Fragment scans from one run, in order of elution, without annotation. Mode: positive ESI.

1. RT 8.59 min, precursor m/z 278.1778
mz = 91.0238, rel_int = 491
mz = 117.0433, rel_int = 732
mz = 155.0628, rel_int = 498
mz = 178.0563, rel_int = 398
mz = 179.0642, rel_int = 416
mz = 191.0670, rel_int = 1000
mz = 204.0759, rel_int = 434
mz = 205.0830, rel_int = 633
mz = 218.0916, rel_int = 735
mz = 233.1173, rel_int = 752

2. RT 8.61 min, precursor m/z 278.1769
mz = 91.0239, rel_int = 415
mz = 105.0418, rel_int = 407
mz = 117.0425, rel_int = 439
mz = 155.0633, rel_int = 305
mz = 191.0666, rel_int = 1000
mz = 203.0666, rel_int = 323
mz = 204.0742, rel_int = 298
mz = 205.0822, rel_int = 487
mz = 218.0921, rel_int = 500
mz = 233.1147, rel_int = 441

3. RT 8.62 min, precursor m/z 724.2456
mz = 685.4361, rel_int = 1000
mz = 686.4392, rel_int = 374
mz = 687.4418, rel_int = 78
mz = 709.4828, rel_int = 40
mz = 709.7336, rel_int = 60
mz = 709.9850, rel_int = 54
mz = 720.7394, rel_int = 49
mz = 720.9954, rel_int = 56
mz = 721.2431, rel_int = 34
mz = 724.2451, rel_int = 130

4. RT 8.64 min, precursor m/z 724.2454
mz = 685.4353, rel_int = 1000
mz = 686.4382, rel_int = 386
mz = 687.4434, rel_int = 80
mz = 709.4817, rel_int = 52
mz = 709.7326, rel_int = 81
mz = 709.9839, rel_int = 58
mz = 720.7397, rel_int = 68
mz = 720.9916, rel_int = 64
mz = 721.2416, rel_int = 54
mz = 724.2434, rel_int = 168

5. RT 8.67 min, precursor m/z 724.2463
mz = 685.4358, rel_int = 1000
mz = 686.4399, rel_int = 364
mz = 687.4430, rel_int = 77
mz = 709.4858, rel_int = 55
mz = 709.7368, rel_int = 74
mz = 709.9868, rel_int = 75
mz = 720.7408, rel_int = 84
mz = 720.9938, rel_int = 66
mz = 721.2437, rel_int = 61
mz = 724.2469, rel_int = 166

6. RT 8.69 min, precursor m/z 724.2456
mz = 685.4364, rel_int = 1000
mz = 686.4395, rel_int = 329
mz = 687.4417, rel_int = 66
mz = 709.4857, rel_int = 62
mz = 709.7346, rel_int = 88
mz = 709.9864, rel_int = 53
mz = 720.7411, rel_int = 73
mz = 720.9907, rel_int = 67
mz = 721.2443, rel_int = 50
mz = 724.2443, rel_int = 154

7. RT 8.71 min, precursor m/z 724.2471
mz = 685.4373, rel_int = 1000
mz = 686.4412, rel_int = 358
mz = 687.4452, rel_int = 84
mz = 709.4863, rel_int = 46
mz = 709.7349, rel_int = 101
mz = 709.9863, rel_int = 83
mz = 720.7430, rel_int = 77
mz = 720.9946, rel_int = 77
mz = 721.2443, rel_int = 56
mz = 724.2468, rel_int = 162

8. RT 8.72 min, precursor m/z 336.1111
mz = 104.9645, rel_int = 212
mz = 107.9394, rel_int = 40
mz = 172.9596, rel_int = 62
mz = 186.9742, rel_int = 80
mz = 308.0780, rel_int = 87
mz = 336.1116, rel_int = 1000

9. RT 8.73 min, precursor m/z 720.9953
mz = 685.4381, rel_int = 1000
mz = 686.4412, rel_int = 65
mz = 709.4855, rel_int = 60
mz = 709.7356, rel_int = 68
mz = 720.9930, rel_int = 172

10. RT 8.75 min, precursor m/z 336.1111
mz = 104.9642, rel_int = 245
mz = 186.9761, rel_int = 101
mz = 279.1112, rel_int = 35
mz = 308.0797, rel_int = 55
mz = 336.1102, rel_int = 1000

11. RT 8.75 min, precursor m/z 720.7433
mz = 409.2579, rel_int = 39
mz = 641.4334, rel_int = 33
mz = 685.4386, rel_int = 1000
mz = 686.4467, rel_int = 40
mz = 709.4816, rel_int = 49
mz = 709.7347, rel_int = 63
mz = 720.7438, rel_int = 318

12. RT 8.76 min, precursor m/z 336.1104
mz = 104.9644, rel_int = 277
mz = 186.9751, rel_int = 75
mz = 308.0778, rel_int = 105
mz = 336.1102, rel_int = 1000

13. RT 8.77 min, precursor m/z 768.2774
mz = 102.0994, rel_int = 237
mz = 685.4370, rel_int = 1000
mz = 686.4395, rel_int = 240
mz = 709.7366, rel_int = 176
mz = 709.9846, rel_int = 173
mz = 723.9963, rel_int = 286
mz = 724.2440, rel_int = 349
mz = 724.5031, rel_int = 319
mz = 724.7473, rel_int = 184
mz = 768.2789, rel_int = 595

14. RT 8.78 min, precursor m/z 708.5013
mz = 438.2820, rel_int = 664
mz = 467.3043, rel_int = 736
mz = 496.3295, rel_int = 907
mz = 525.8500, rel_int = 843
mz = 559.5171, rel_int = 1000
mz = 583.3926, rel_int = 768
mz = 583.8883, rel_int = 687
mz = 607.3934, rel_int = 896
mz = 663.4508, rel_int = 696
mz = 694.9761, rel_int = 641

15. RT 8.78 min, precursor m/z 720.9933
mz = 525.3453, rel_int = 35
mz = 685.4370, rel_int = 1000
mz = 686.4390, rel_int = 66
mz = 709.4841, rel_int = 118
mz = 709.7395, rel_int = 78
mz = 709.9857, rel_int = 68
mz = 720.9908, rel_int = 252

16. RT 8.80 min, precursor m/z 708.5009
mz = 380.2368, rel_int = 538
mz = 438.2833, rel_int = 718
mz = 467.3059, rel_int = 521
mz = 467.8082, rel_int = 542
mz = 496.3250, rel_int = 456
mz = 559.5148, rel_int = 1000
mz = 607.3955, rel_int = 645
mz = 663.4533, rel_int = 713
mz = 664.4576, rel_int = 427
mz = 670.9609, rel_int = 400

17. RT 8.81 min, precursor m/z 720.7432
mz = 409.2600, rel_int = 66
mz = 583.3913, rel_int = 42
mz = 612.9110, rel_int = 38
mz = 641.4287, rel_int = 39
mz = 685.4368, rel_int = 1000
mz = 686.4406, rel_int = 42
mz = 709.4859, rel_int = 137
mz = 709.7381, rel_int = 80
mz = 709.9843, rel_int = 73
mz = 720.7417, rel_int = 277

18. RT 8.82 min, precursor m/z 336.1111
mz = 90.9468, rel_int = 38
mz = 104.9641, rel_int = 223
mz = 172.9580, rel_int = 32
mz = 186.9754, rel_int = 39
mz = 308.0804, rel_int = 101
mz = 336.1096, rel_int = 1000

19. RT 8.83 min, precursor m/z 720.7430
mz = 240.9534, rel_int = 36
mz = 409.2583, rel_int = 33
mz = 438.2845, rel_int = 38
mz = 583.3967, rel_int = 52
mz = 612.4117, rel_int = 34
mz = 685.4357, rel_int = 1000
mz = 709.4854, rel_int = 125
mz = 709.7390, rel_int = 121
mz = 709.9866, rel_int = 52
mz = 720.7401, rel_int = 396

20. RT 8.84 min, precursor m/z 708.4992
mz = 438.2810, rel_int = 719
mz = 496.8258, rel_int = 544
mz = 551.3257, rel_int = 777
mz = 554.3766, rel_int = 619
mz = 559.5134, rel_int = 1000
mz = 583.3905, rel_int = 544
mz = 607.3864, rel_int = 577
mz = 612.4138, rel_int = 646
mz = 663.4539, rel_int = 634
mz = 664.4593, rel_int = 637

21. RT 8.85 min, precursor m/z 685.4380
mz = 685.4373, rel_int = 1000

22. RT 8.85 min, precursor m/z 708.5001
mz = 380.2362, rel_int = 790
mz = 409.2612, rel_int = 524
mz = 467.3033, rel_int = 599
mz = 551.3282, rel_int = 545
mz = 554.3721, rel_int = 394
mz = 559.5118, rel_int = 1000
mz = 583.3940, rel_int = 455
mz = 607.3961, rel_int = 823
mz = 663.4562, rel_int = 741
mz = 670.4604, rel_int = 394

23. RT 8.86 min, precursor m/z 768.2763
mz = 102.0991, rel_int = 211
mz = 685.4413, rel_int = 958
mz = 686.4390, rel_int = 379
mz = 709.9904, rel_int = 217
mz = 723.9992, rel_int = 311
mz = 724.2455, rel_int = 414
mz = 724.4962, rel_int = 380
mz = 724.7409, rel_int = 180
mz = 725.0031, rel_int = 153
mz = 768.2767, rel_int = 1000

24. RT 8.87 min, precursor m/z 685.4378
mz = 685.4378, rel_int = 1000

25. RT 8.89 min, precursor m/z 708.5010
mz = 409.2630, rel_int = 745
mz = 467.3071, rel_int = 529
mz = 495.2591, rel_int = 589
mz = 496.3252, rel_int = 638
mz = 525.3490, rel_int = 847
mz = 551.3322, rel_int = 726
mz = 607.3917, rel_int = 954
mz = 641.4388, rel_int = 575
mz = 641.9354, rel_int = 567
mz = 663.4558, rel_int = 1000

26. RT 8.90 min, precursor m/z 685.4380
mz = 685.4379, rel_int = 1000

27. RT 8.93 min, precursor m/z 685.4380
mz = 685.4379, rel_int = 1000

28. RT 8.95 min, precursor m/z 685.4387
mz = 685.4385, rel_int = 1000

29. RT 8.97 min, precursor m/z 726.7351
mz = 685.4383, rel_int = 1000
mz = 686.4421, rel_int = 461
mz = 687.4445, rel_int = 103
mz = 709.7369, rel_int = 149
mz = 709.9903, rel_int = 133
mz = 723.9960, rel_int = 248
mz = 724.2484, rel_int = 349
mz = 724.4986, rel_int = 332
mz = 724.7503, rel_int = 245
mz = 725.0007, rel_int = 94

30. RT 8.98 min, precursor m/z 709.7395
mz = 409.2651, rel_int = 18
mz = 438.2834, rel_int = 23
mz = 496.3261, rel_int = 29
mz = 525.3480, rel_int = 21
mz = 525.8500, rel_int = 16
mz = 554.3698, rel_int = 16
mz = 583.3883, rel_int = 17
mz = 607.3909, rel_int = 22
mz = 663.4592, rel_int = 19
mz = 709.7389, rel_int = 1000

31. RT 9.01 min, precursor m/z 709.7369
mz = 409.2606, rel_int = 27
mz = 438.2816, rel_int = 26
mz = 467.3043, rel_int = 23
mz = 496.3281, rel_int = 20
mz = 496.8277, rel_int = 18
mz = 525.3503, rel_int = 20
mz = 525.8472, rel_int = 15
mz = 607.3859, rel_int = 25
mz = 663.4603, rel_int = 19
mz = 709.7373, rel_int = 1000

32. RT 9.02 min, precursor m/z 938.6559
mz = 278.1778, rel_int = 60
mz = 409.2626, rel_int = 38
mz = 496.3214, rel_int = 42
mz = 525.3496, rel_int = 37
mz = 554.3713, rel_int = 33
mz = 583.3912, rel_int = 34
mz = 612.4120, rel_int = 39
mz = 641.9388, rel_int = 37
mz = 919.3085, rel_int = 41
mz = 938.6562, rel_int = 1000

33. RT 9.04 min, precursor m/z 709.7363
mz = 409.2585, rel_int = 26
mz = 467.3043, rel_int = 17
mz = 496.3252, rel_int = 18
mz = 525.3441, rel_int = 20
mz = 551.3268, rel_int = 22
mz = 607.3907, rel_int = 18
mz = 612.4162, rel_int = 20
mz = 641.4340, rel_int = 21
mz = 663.4587, rel_int = 16
mz = 709.7361, rel_int = 1000

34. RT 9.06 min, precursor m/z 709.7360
mz = 172.9573, rel_int = 16
mz = 435.2811, rel_int = 20
mz = 495.2608, rel_int = 18
mz = 496.3235, rel_int = 24
mz = 525.3533, rel_int = 18
mz = 583.3900, rel_int = 16
mz = 607.3889, rel_int = 23
mz = 695.2250, rel_int = 17
mz = 699.4794, rel_int = 17
mz = 709.7360, rel_int = 1000

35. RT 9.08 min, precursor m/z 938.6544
mz = 278.1757, rel_int = 55
mz = 438.2813, rel_int = 36
mz = 467.3017, rel_int = 36
mz = 496.3228, rel_int = 42
mz = 525.3439, rel_int = 31
mz = 554.3696, rel_int = 42
mz = 583.3942, rel_int = 34
mz = 612.4128, rel_int = 40
mz = 918.9777, rel_int = 32
mz = 938.6559, rel_int = 1000

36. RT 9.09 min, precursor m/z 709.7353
mz = 380.2366, rel_int = 14
mz = 438.2787, rel_int = 20
mz = 495.2581, rel_int = 18
mz = 496.3299, rel_int = 19
mz = 583.3901, rel_int = 23
mz = 583.8973, rel_int = 13
mz = 607.3879, rel_int = 23
mz = 612.4072, rel_int = 16
mz = 663.4523, rel_int = 16
mz = 709.7354, rel_int = 1000

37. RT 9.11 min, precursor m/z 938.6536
mz = 278.1764, rel_int = 87
mz = 409.2593, rel_int = 42
mz = 438.2770, rel_int = 48
mz = 525.3536, rel_int = 36
mz = 554.3778, rel_int = 31
mz = 583.3900, rel_int = 56
mz = 670.4538, rel_int = 50
mz = 757.5159, rel_int = 32
mz = 934.6353, rel_int = 31
mz = 938.6527, rel_int = 1000

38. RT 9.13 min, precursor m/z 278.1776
mz = 91.0242, rel_int = 449
mz = 105.0415, rel_int = 406
mz = 117.0435, rel_int = 635
mz = 129.0447, rel_int = 324
mz = 178.0578, rel_int = 331
mz = 191.0664, rel_int = 1000
mz = 204.0745, rel_int = 381
mz = 205.0816, rel_int = 667
mz = 218.0912, rel_int = 871
mz = 233.1167, rel_int = 665

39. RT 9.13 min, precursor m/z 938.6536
mz = 157.1000, rel_int = 30
mz = 175.1127, rel_int = 33
mz = 240.9526, rel_int = 31
mz = 278.1779, rel_int = 58
mz = 438.2866, rel_int = 39
mz = 467.3131, rel_int = 37
mz = 525.3492, rel_int = 46
mz = 554.3710, rel_int = 29
mz = 699.4738, rel_int = 29
mz = 938.6551, rel_int = 1000

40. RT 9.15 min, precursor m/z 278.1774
mz = 91.0236, rel_int = 383
mz = 105.0412, rel_int = 473
mz = 117.0425, rel_int = 552
mz = 155.0626, rel_int = 456
mz = 179.0649, rel_int = 333
mz = 191.0661, rel_int = 1000
mz = 204.0748, rel_int = 411
mz = 205.0822, rel_int = 446
mz = 218.0916, rel_int = 714
mz = 233.1169, rel_int = 668

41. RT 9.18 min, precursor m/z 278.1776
mz = 91.0239, rel_int = 334
mz = 105.0420, rel_int = 559
mz = 117.0434, rel_int = 585
mz = 155.0629, rel_int = 350
mz = 179.0642, rel_int = 344
mz = 191.0660, rel_int = 1000
mz = 203.0683, rel_int = 397
mz = 205.0840, rel_int = 585
mz = 218.0915, rel_int = 626
mz = 233.1173, rel_int = 517

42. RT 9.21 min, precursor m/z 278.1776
mz = 91.0235, rel_int = 479
mz = 105.0420, rel_int = 561
mz = 117.0428, rel_int = 708
mz = 155.0632, rel_int = 512
mz = 179.0651, rel_int = 503
mz = 191.0654, rel_int = 1000
mz = 205.0819, rel_int = 555
mz = 218.0904, rel_int = 663
mz = 233.1164, rel_int = 924
mz = 278.1766, rel_int = 356

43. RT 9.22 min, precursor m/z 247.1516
mz = 107.0319, rel_int = 106
mz = 124.0608, rel_int = 1000
mz = 125.0643, rel_int = 61
mz = 148.0631, rel_int = 328
mz = 165.0915, rel_int = 98

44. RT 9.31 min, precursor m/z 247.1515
mz = 107.0324, rel_int = 100
mz = 124.0610, rel_int = 1000
mz = 125.0644, rel_int = 53
mz = 148.0633, rel_int = 255
mz = 165.0919, rel_int = 70

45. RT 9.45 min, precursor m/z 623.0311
mz = 331.9444, rel_int = 145
mz = 393.9655, rel_int = 250
mz = 413.9707, rel_int = 152
mz = 415.9665, rel_int = 161
mz = 455.9824, rel_int = 202
mz = 475.9903, rel_int = 239
mz = 477.9849, rel_int = 363
mz = 540.0041, rel_int = 1000
mz = 558.0145, rel_int = 342
mz = 623.0315, rel_int = 807

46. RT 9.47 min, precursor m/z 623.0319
mz = 331.9436, rel_int = 124
mz = 351.9508, rel_int = 117
mz = 393.9634, rel_int = 244
mz = 413.9729, rel_int = 136
mz = 455.9832, rel_int = 206
mz = 475.9898, rel_int = 230
mz = 477.9855, rel_int = 396
mz = 540.0040, rel_int = 1000
mz = 558.0142, rel_int = 324
mz = 623.0318, rel_int = 755

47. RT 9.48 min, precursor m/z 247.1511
mz = 83.0298, rel_int = 72
mz = 98.0349, rel_int = 56
mz = 102.9395, rel_int = 105
mz = 107.0329, rel_int = 70
mz = 120.0539, rel_int = 98
mz = 124.0606, rel_int = 1000
mz = 138.9651, rel_int = 46
mz = 148.0639, rel_int = 253
mz = 154.0531, rel_int = 60
mz = 165.0912, rel_int = 96

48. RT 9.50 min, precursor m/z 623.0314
mz = 331.9437, rel_int = 119
mz = 393.9645, rel_int = 233
mz = 413.9695, rel_int = 146
mz = 415.9658, rel_int = 112
mz = 455.9824, rel_int = 155
mz = 475.9901, rel_int = 189
mz = 477.9850, rel_int = 329
mz = 540.0041, rel_int = 1000
mz = 558.0146, rel_int = 320
mz = 623.0309, rel_int = 786

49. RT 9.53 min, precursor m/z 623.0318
mz = 331.9445, rel_int = 136
mz = 393.9638, rel_int = 230
mz = 413.9700, rel_int = 170
mz = 415.9677, rel_int = 144
mz = 455.9829, rel_int = 207
mz = 475.9903, rel_int = 276
mz = 477.9852, rel_int = 415
mz = 540.0039, rel_int = 1000
mz = 558.0150, rel_int = 339
mz = 623.0311, rel_int = 763

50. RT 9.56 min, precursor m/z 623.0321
mz = 331.9440, rel_int = 136
mz = 393.9641, rel_int = 229
mz = 413.9703, rel_int = 164
mz = 415.9668, rel_int = 121
mz = 455.9824, rel_int = 208
mz = 475.9903, rel_int = 240
mz = 477.9859, rel_int = 371
mz = 540.0041, rel_int = 1000
mz = 558.0151, rel_int = 323
mz = 623.0313, rel_int = 747

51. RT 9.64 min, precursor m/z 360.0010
mz = 98.9466, rel_int = 182
mz = 116.9601, rel_int = 83
mz = 129.0751, rel_int = 48
mz = 216.9327, rel_int = 69
mz = 234.9417, rel_int = 99
mz = 252.9564, rel_int = 157
mz = 256.9503, rel_int = 345
mz = 274.9615, rel_int = 499
mz = 292.9736, rel_int = 1000
mz = 317.0503, rel_int = 77

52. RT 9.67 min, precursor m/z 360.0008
mz = 98.9451, rel_int = 192
mz = 116.9593, rel_int = 127
mz = 234.9424, rel_int = 83
mz = 252.9544, rel_int = 111
mz = 256.9507, rel_int = 504
mz = 274.9617, rel_int = 484
mz = 292.9741, rel_int = 1000
mz = 293.9745, rel_int = 61
mz = 317.0469, rel_int = 134
mz = 319.0410, rel_int = 63

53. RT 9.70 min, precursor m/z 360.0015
mz = 98.9466, rel_int = 316
mz = 116.9599, rel_int = 95
mz = 134.9732, rel_int = 90
mz = 216.9305, rel_int = 95
mz = 234.9451, rel_int = 89
mz = 252.9578, rel_int = 165
mz = 256.9488, rel_int = 421
mz = 274.9617, rel_int = 454
mz = 292.9733, rel_int = 1000
mz = 317.0467, rel_int = 119

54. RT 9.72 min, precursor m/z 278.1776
mz = 91.0236, rel_int = 500
mz = 105.0411, rel_int = 534
mz = 117.0421, rel_int = 513
mz = 155.0621, rel_int = 515
mz = 179.0639, rel_int = 363
mz = 191.0664, rel_int = 1000
mz = 204.0763, rel_int = 362
mz = 205.0826, rel_int = 605
mz = 218.0923, rel_int = 725
mz = 233.1170, rel_int = 703

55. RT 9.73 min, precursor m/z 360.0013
mz = 98.9469, rel_int = 342
mz = 110.0433, rel_int = 128
mz = 116.9592, rel_int = 104
mz = 148.9888, rel_int = 93
mz = 234.9442, rel_int = 90
mz = 256.9496, rel_int = 521
mz = 274.9614, rel_int = 503
mz = 278.9538, rel_int = 104
mz = 292.9731, rel_int = 1000
mz = 317.0492, rel_int = 136

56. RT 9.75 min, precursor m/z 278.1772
mz = 98.9461, rel_int = 421
mz = 105.0419, rel_int = 609
mz = 117.0426, rel_int = 626
mz = 155.0623, rel_int = 420
mz = 191.0650, rel_int = 1000
mz = 203.0674, rel_int = 405
mz = 204.0744, rel_int = 370
mz = 205.0823, rel_int = 489
mz = 218.0911, rel_int = 617
mz = 233.1159, rel_int = 612

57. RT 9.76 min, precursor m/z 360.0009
mz = 84.0505, rel_int = 125
mz = 98.9460, rel_int = 281
mz = 110.0432, rel_int = 114
mz = 129.0772, rel_int = 94
mz = 148.9905, rel_int = 96
mz = 252.9543, rel_int = 126
mz = 256.9507, rel_int = 316
mz = 274.9615, rel_int = 429
mz = 292.9731, rel_int = 1000
mz = 317.0453, rel_int = 158

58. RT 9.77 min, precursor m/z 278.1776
mz = 91.0243, rel_int = 580
mz = 105.0417, rel_int = 547
mz = 117.0432, rel_int = 721
mz = 155.0623, rel_int = 622
mz = 191.0657, rel_int = 1000
mz = 203.0680, rel_int = 427
mz = 204.0747, rel_int = 386
mz = 205.0829, rel_int = 605
mz = 218.0921, rel_int = 729
mz = 233.1162, rel_int = 836

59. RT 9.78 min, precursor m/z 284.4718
mz = 70.0327, rel_int = 98
mz = 98.9462, rel_int = 143
mz = 110.0434, rel_int = 1000
mz = 156.0546, rel_int = 475
mz = 162.0836, rel_int = 82
mz = 207.1060, rel_int = 88
mz = 211.1011, rel_int = 453
mz = 228.1301, rel_int = 110
mz = 231.1105, rel_int = 95
mz = 235.1029, rel_int = 227

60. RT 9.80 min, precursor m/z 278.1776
mz = 91.0244, rel_int = 464
mz = 105.0420, rel_int = 444
mz = 117.0430, rel_int = 469
mz = 155.0627, rel_int = 474
mz = 179.0636, rel_int = 418
mz = 191.0663, rel_int = 1000
mz = 204.0735, rel_int = 454
mz = 205.0827, rel_int = 554
mz = 218.0906, rel_int = 541
mz = 233.1156, rel_int = 737

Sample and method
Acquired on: impact HD
Run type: pooled QC
Title: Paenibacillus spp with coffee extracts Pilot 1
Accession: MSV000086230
